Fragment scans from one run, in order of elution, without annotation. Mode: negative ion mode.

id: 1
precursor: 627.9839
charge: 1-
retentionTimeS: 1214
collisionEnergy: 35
data:
  - m_z: 223.9931
    rel: 45
  - m_z: 226.1242
    rel: 11
  - m_z: 242.3026
    rel: 43
  - m_z: 286.2385
    rel: 69
  - m_z: 337.8715
    rel: 14
  - m_z: 409.1832
    rel: 10
  - m_z: 435.8207
    rel: 100
  - m_z: 521.6196
    rel: 69
  - m_z: 524.0797
    rel: 33
  - m_z: 610.3731
    rel: 14

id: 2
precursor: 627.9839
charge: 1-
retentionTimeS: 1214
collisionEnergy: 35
data:
  - m_z: 224.1506
    rel: 8
  - m_z: 242.1597
    rel: 10
  - m_z: 285.9878
    rel: 7
  - m_z: 320.2362
    rel: 4
  - m_z: 435.9584
    rel: 9
  - m_z: 437.0359
    rel: 100
  - m_z: 438.1796
    rel: 7
  - m_z: 523.6649
    rel: 4
  - m_z: 536.3321
    rel: 6
  - m_z: 595.8995
    rel: 4

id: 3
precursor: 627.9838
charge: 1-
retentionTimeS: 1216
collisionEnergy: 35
data:
  - m_z: 191.0575
    rel: 19
  - m_z: 223.8566
    rel: 88
  - m_z: 242.2180
    rel: 31
  - m_z: 285.9367
    rel: 58
  - m_z: 297.1505
    rel: 24
  - m_z: 332.2299
    rel: 38
  - m_z: 435.9991
    rel: 100
  - m_z: 494.1608
    rel: 30
  - m_z: 505.5154
    rel: 20
  - m_z: 609.9525
    rel: 45

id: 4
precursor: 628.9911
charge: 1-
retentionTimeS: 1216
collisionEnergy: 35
data:
  - m_z: 180.0501
    rel: 4
  - m_z: 241.7668
    rel: 5
  - m_z: 286.2192
    rel: 6
  - m_z: 294.9196
    rel: 5
  - m_z: 333.0155
    rel: 9
  - m_z: 435.9250
    rel: 15
  - m_z: 436.9294
    rel: 100
  - m_z: 538.2203
    rel: 7
  - m_z: 540.3227
    rel: 6
  - m_z: 557.3477
    rel: 6

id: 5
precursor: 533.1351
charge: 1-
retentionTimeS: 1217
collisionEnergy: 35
data:
  - m_z: 341.0775
    rel: 100
  - m_z: 343.2253
    rel: 9
  - m_z: 365.9164
    rel: 6
  - m_z: 402.1440
    rel: 8
  - m_z: 443.0990
    rel: 7
  - m_z: 445.2154
    rel: 23
  - m_z: 472.1959
    rel: 10
  - m_z: 515.2073
    rel: 73

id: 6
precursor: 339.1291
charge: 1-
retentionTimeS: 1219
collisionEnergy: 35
data:
  - m_z: 161.0400
    rel: 7
  - m_z: 207.1054
    rel: 100

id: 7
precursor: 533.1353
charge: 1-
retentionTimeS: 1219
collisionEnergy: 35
data:
  - m_z: 307.2333
    rel: 28
  - m_z: 321.0264
    rel: 57
  - m_z: 341.2804
    rel: 100
  - m_z: 355.2283
    rel: 8
  - m_z: 401.2564
    rel: 38
  - m_z: 409.0087
    rel: 24
  - m_z: 427.0645
    rel: 12
  - m_z: 513.4380
    rel: 12
  - m_z: 515.0375
    rel: 31
  - m_z: 515.7361
    rel: 20

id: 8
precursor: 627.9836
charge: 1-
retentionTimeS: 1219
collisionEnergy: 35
data:
  - m_z: 229.1240
    rel: 11
  - m_z: 286.1836
    rel: 7
  - m_z: 287.1666
    rel: 8
  - m_z: 316.3074
    rel: 7
  - m_z: 435.8920
    rel: 13
  - m_z: 437.0734
    rel: 100
  - m_z: 438.1770
    rel: 10
  - m_z: 439.2885
    rel: 20
  - m_z: 525.2545
    rel: 24
  - m_z: 611.3435
    rel: 14

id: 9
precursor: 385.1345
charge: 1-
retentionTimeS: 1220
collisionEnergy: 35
data:
  - m_z: 339.2425
    rel: 8
  - m_z: 340.1784
    rel: 100

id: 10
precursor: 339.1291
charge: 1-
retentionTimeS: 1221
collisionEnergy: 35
data:
  - m_z: 161.0265
    rel: 6
  - m_z: 207.0220
    rel: 100

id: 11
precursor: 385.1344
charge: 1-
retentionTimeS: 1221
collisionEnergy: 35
data:
  - m_z: 339.1845
    rel: 8
  - m_z: 340.1750
    rel: 100

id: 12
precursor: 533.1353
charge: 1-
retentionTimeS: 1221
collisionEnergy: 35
data:
  - m_z: 340.8605
    rel: 53
  - m_z: 410.9186
    rel: 73
  - m_z: 434.7432
    rel: 16
  - m_z: 455.3530
    rel: 41
  - m_z: 471.1351
    rel: 22
  - m_z: 490.1998
    rel: 67
  - m_z: 497.1260
    rel: 36
  - m_z: 499.1898
    rel: 44
  - m_z: 515.1874
    rel: 100

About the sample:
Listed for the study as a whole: Petroselinum crispum, blank sample
MS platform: LTQ-FT (Thermo Fisher Scientific)
Sample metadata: cultivar: Paramount; organism: Petroselinum crispum; treatment: cultivation shelf grown; tissue: root
Dataset: LC-MS analysis of parsley
